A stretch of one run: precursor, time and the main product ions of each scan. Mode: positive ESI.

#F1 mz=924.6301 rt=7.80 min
STRONG, >15%: [924.630]
WEAK, <15%: [312.298	639.354	920.671	921.620	922.007	922.659]

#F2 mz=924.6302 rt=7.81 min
STRONG, >15%: [924.631]
WEAK, <15%: [311.294	639.360	921.652	922.008	922.644]

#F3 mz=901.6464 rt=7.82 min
STRONG, >15%: [311.294	312.299	901.641]
WEAK, <15%: [89.059	133.088	177.113	184.074	265.164	313.297	898.577	898.619	899.548	899.649	899.731]

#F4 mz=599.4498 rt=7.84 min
STRONG, >15%: [599.450]
WEAK, <15%: [89.034	157.084	175.133	321.239	344.231	442.351	499.364	579.472	596.388	596.421	596.899	597.421	597.436]

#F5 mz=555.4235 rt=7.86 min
STRONG, >15%: [555.424]
WEAK, <15%: [80.053	81.059	93.066	123.046	192.102	211.140	313.269	347.260	349.275	515.374	553.350	553.410	553.683]

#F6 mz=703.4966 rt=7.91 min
STRONG, >15%: [703.497]
WEAK, <15%: [419.224]

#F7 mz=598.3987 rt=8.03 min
STRONG, >15%: [598.397]
WEAK, <15%: [117.091	147.077	166.094	177.112	196.109	221.139	276.154	461.278	580.453	587.401	595.433	595.902	596.417]

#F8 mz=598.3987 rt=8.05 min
STRONG, >15%: [598.398]
WEAK, <15%: [125.128	221.136	299.255	343.227	385.373	587.904	594.906	595.420	595.447	595.914	596.069	596.418	596.453]

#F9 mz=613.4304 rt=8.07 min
STRONG, >15%: [613.431]
WEAK, <15%: [119.087	135.118	177.116	178.116	310.311	311.300	473.323	475.267	499.366	500.352	610.370	610.435	611.455]

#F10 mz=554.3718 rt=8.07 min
STRONG, >15%: [554.372]
WEAK, <15%: [89.062	133.088	144.078	155.096	166.092	417.746	523.808	543.377	543.883	551.391	551.894	552.393	552.867]

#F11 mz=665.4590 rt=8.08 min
STRONG, >15%: [665.460]
WEAK, <15%: [169.124	184.075	211.096	227.241	243.119	409.216	410.229	455.370	477.348	505.346	506.351	662.464	663.458]

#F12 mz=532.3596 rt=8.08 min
STRONG, >15%: [532.358]
WEAK, <15%: [89.059	133.082	155.103	177.110	188.109	243.153	341.350	395.219	511.395	521.871	529.403	529.892	530.418]

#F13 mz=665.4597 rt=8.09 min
STRONG, >15%: [665.460]
WEAK, <15%: [184.077	211.099	227.127	387.239	409.206	409.231	455.365	477.353	505.358	523.361	649.434	662.460	663.454]

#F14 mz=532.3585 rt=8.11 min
STRONG, >15%: [532.358]
WEAK, <15%: [90.064	117.089	133.099	149.134	188.108	374.306	395.245	521.374	525.293	529.347	529.388	529.889	530.336]

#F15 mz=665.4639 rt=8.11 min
STRONG, >15%: [663.457	665.464]
WEAK, <15%: [89.061	184.075	191.143	307.240	409.218	445.315	477.348	481.387	506.344	651.496	662.471	663.941]

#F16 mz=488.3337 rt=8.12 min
STRONG, >15%: [488.333]
WEAK, <15%: [133.085	144.079	146.088	155.099	175.970	218.172	233.120	235.127	374.271	401.336	459.279	485.375	486.374]

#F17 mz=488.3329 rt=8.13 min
STRONG, >15%: [488.332]
WEAK, <15%: [89.058	102.065	117.091	133.085	155.094	166.092	188.101	235.132	351.200	380.288	477.342	485.364	486.358]

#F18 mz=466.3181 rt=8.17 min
STRONG, >15%: [466.316]
WEAK, <15%: [120.087	131.085	162.108	183.104	188.103	199.133	199.172	281.186	310.303	405.279	451.265	463.353	464.357]

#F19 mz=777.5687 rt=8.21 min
STRONG, >15%: [777.568]
WEAK, <15%: [133.068	184.076	311.298	443.339	483.270	596.519	773.575	773.629	774.541	774.676	775.380	775.554	775.632]

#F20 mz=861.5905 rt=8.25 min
STRONG, >15%: [861.592]
WEAK, <15%: [199.169	227.202	256.239	545.396	777.584	857.540	857.586	857.624	858.602	858.665	859.558	859.606	859.730]

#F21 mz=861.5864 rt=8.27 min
STRONG, >15%: [861.587]
WEAK, <15%: [125.096	172.138	366.186	428.889	541.331	690.522	857.549	857.611	858.552	858.612	858.670	859.566	859.616]

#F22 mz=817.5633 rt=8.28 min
STRONG, >15%: [817.565]
WEAK, <15%: [184.078	240.154	347.181	467.307	618.391	647.450	813.572	813.610	814.566	814.618	815.546	815.601	815.646]

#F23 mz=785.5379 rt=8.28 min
STRONG, >15%: [785.539]
WEAK, <15%: [175.131	184.071	193.169	223.124	259.212	443.333	780.440	781.482	781.529	782.515	782.586	783.506	783.559]

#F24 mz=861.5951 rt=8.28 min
STRONG, >15%: [861.591]
WEAK, <15%: [171.141	403.168	437.229	489.327	491.379	827.616	857.512	857.595	857.645	858.535	858.569	858.620	859.588]

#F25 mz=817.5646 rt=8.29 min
STRONG, >15%: [817.565]
WEAK, <15%: [167.107	184.070	199.167	227.202	645.421	699.463	801.519	813.531	813.591	814.589	815.547	815.605	815.698]

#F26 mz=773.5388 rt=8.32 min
STRONG, >15%: [773.538]
WEAK, <15%: [117.094	186.128	199.171	244.165	389.265	505.339	573.358	769.510	769.587	770.518	770.557	771.526	771.576]

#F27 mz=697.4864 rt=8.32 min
STRONG, >15%: [697.486]
WEAK, <15%: [162.130	223.119	227.132	257.145	317.167	375.202	424.382	431.226	501.383	694.499	694.960	695.436	695.485]

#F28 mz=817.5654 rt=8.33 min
STRONG, >15%: [817.565]
WEAK, <15%: [117.091	124.089	184.071	255.228	465.282	638.544	813.575	813.633	814.583	815.536	815.576	815.626	815.695]

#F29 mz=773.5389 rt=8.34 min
STRONG, >15%: [773.537]
WEAK, <15%: [117.088	184.076	199.167	215.142	228.207	573.370	601.391	769.491	769.575	770.536	770.598	771.531	771.594]

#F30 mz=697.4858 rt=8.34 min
STRONG, >15%: [697.486]
WEAK, <15%: [133.090	195.139	217.161	225.159	227.127	254.116	387.282	653.450	694.529	695.322	695.433	695.470	695.527]

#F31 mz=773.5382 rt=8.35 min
STRONG, >15%: [773.540]
WEAK, <15%: [115.077	117.091	159.139	185.123	186.127	545.325	679.493	769.509	769.581	770.534	770.588	771.554	772.016]

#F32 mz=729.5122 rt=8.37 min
STRONG, >15%: [729.513]
WEAK, <15%: [117.093	217.108	233.173	307.701	401.243	428.307	515.394	561.352	718.225	725.537	726.462	726.508	727.530]

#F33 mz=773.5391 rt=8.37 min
STRONG, >15%: [773.539]
WEAK, <15%: [99.082	125.000	175.133	186.126	214.140	233.177	243.158	629.438	769.555	770.554	770.618	771.556	772.033]

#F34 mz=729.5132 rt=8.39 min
STRONG, >15%: [729.513]
WEAK, <15%: [79.058	121.102	171.139	316.224	401.231	485.370	626.368	709.059	725.548	726.520	726.561	726.593	727.518]

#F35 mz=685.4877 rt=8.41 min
STRONG, >15%: [685.486]
WEAK, <15%: [184.076	223.065	227.130	266.993	286.992	445.118	664.480	682.373	682.455	682.505	683.026	683.480	683.537]

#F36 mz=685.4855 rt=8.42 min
STRONG, >15%: [685.486]
WEAK, <15%: [223.063	225.044	355.069	356.077	359.032	360.029	371.103	372.105	429.086	445.122	446.117	682.502	683.490]

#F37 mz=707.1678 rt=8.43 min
STRONG, >15%: [225.038	339.326	355.067	373.102	703.470	704.477	705.446	705.498	707.163]
WEAK, <15%: [159.118	171.135	224.072	227.198	268.996]

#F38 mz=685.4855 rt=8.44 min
STRONG, >15%: [685.486]
WEAK, <15%: [147.068	223.059	227.130	341.020	355.072	371.100	372.101	429.092	430.083	445.119	682.460	682.526	683.501]

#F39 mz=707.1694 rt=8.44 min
STRONG, >15%: [339.325	703.477	703.534	704.496	705.466	705.513	707.171]
WEAK, <15%: [141.093	149.093	233.175	268.005	333.206	444.339	704.638]

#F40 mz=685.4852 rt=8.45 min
STRONG, >15%: [685.485]
WEAK, <15%: [311.301	339.329	371.059	371.104	431.277	541.387	682.450	682.492	682.539	683.427	683.485	683.516	683.549]

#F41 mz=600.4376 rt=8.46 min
STRONG, >15%: [160.134	173.153	185.137	206.196	214.155	231.191	262.098	423.353	433.319	501.347	596.942	597.454	598.385	598.444]

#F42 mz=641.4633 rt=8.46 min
STRONG, >15%: [641.460]
WEAK, <15%: [117.090	165.124	209.133	317.194	339.328	340.326	432.300	609.463	638.403	638.922	639.406	639.485	639.896]

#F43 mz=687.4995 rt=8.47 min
STRONG, >15%: [684.473	685.486	687.495]
WEAK, <15%: [229.154	390.264	429.242	492.431	654.427	683.476	684.512	684.834	684.971	685.406	685.574]

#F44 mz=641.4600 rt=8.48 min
STRONG, >15%: [641.459]
WEAK, <15%: [107.046	117.089	246.114	290.123	311.298	339.325	341.322	637.505	638.398	638.442	638.480	638.516	639.460]

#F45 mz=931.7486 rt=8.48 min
STRONG, >15%: [931.741]
WEAK, <15%: [93.071	195.133	257.202	293.704	301.166	317.167	349.192	439.259	689.486	927.648	928.547	928.642	929.662]

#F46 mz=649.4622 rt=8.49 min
STRONG, >15%: [294.211	633.464	646.420	646.480	647.385	647.469	649.461]
WEAK, <15%: [159.079	199.996	213.114	318.230	340.329	431.284	631.524]

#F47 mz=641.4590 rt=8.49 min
STRONG, >15%: [641.462]
WEAK, <15%: [133.086	161.094	177.116	339.321	497.354	567.308	637.918	638.399	638.456	638.515	639.362	639.487	639.938]

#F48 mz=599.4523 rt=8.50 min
STRONG, >15%: [599.449]
WEAK, <15%: [119.085	133.102	155.110	166.129	298.169	307.210	317.172	415.279	421.340	427.303	429.302	558.016	597.437]

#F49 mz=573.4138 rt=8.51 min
STRONG, >15%: [317.173	318.172	571.400	571.448	573.412]
WEAK, <15%: [123.092	130.039	133.087	208.969	315.281	339.325	339.346	503.785	570.502]

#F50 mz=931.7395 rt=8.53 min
STRONG, >15%: [931.741]
WEAK, <15%: [163.083	194.983	385.186	437.359	481.097	629.398	873.643	927.651	927.733	928.645	929.136	929.661	929.702]

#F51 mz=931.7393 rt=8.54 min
STRONG, >15%: [931.743]
WEAK, <15%: [101.073	175.082	183.098	199.134	199.157	419.219	760.549	909.539	927.675	928.576	928.682	929.592	929.670]

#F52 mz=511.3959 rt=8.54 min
STRONG, >15%: [511.394]
WEAK, <15%: [85.109	207.209	261.064	278.204	361.363	381.291	431.254	493.466	495.722	508.346	508.449	509.323	509.389]

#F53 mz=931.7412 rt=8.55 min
STRONG, >15%: [931.741]
WEAK, <15%: [132.080	174.089	349.192	351.242	427.792	468.298	488.367	574.416	927.657	927.816	928.641	929.633	929.692]

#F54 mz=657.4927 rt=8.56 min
STRONG, >15%: [654.483	657.491]
WEAK, <15%: [121.102	185.156	199.096	400.216	483.379	487.343	653.504	653.936	654.607	655.408	655.472	655.519]

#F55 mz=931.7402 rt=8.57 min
STRONG, >15%: [931.743]
WEAK, <15%: [195.121	262.100	305.140	309.279	573.403	641.411	766.544	917.105	927.677	927.794	928.779	929.663	929.711]

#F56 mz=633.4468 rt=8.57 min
STRONG, >15%: [630.427	631.460	633.445]
WEAK, <15%: [99.046	194.201	211.091	279.093	311.295	347.054	371.263	377.191	407.365	452.235	630.511]

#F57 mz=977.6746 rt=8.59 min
STRONG, >15%: [977.673]
WEAK, <15%: [101.094	143.110	159.079	228.210	275.154	564.393	597.419	893.566	973.633	973.698	974.705	975.630	975.681]

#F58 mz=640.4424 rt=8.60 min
STRONG, >15%: [637.449	640.446]
WEAK, <15%: [85.103	127.115	145.100	156.116	273.142	301.090	311.282	324.231	411.356	619.481	633.980	637.965]

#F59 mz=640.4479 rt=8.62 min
STRONG, >15%: [640.443]
WEAK, <15%: [83.088	89.062	109.076	187.160	209.119	283.262	297.237	341.298	411.376	637.421	637.452	637.601	638.492]

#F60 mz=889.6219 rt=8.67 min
STRONG, >15%: [889.621]
WEAK, <15%: [184.075	227.201	228.205	255.235	843.559	885.628	885.677	886.061	886.616	886.664	887.601	887.675	888.084]
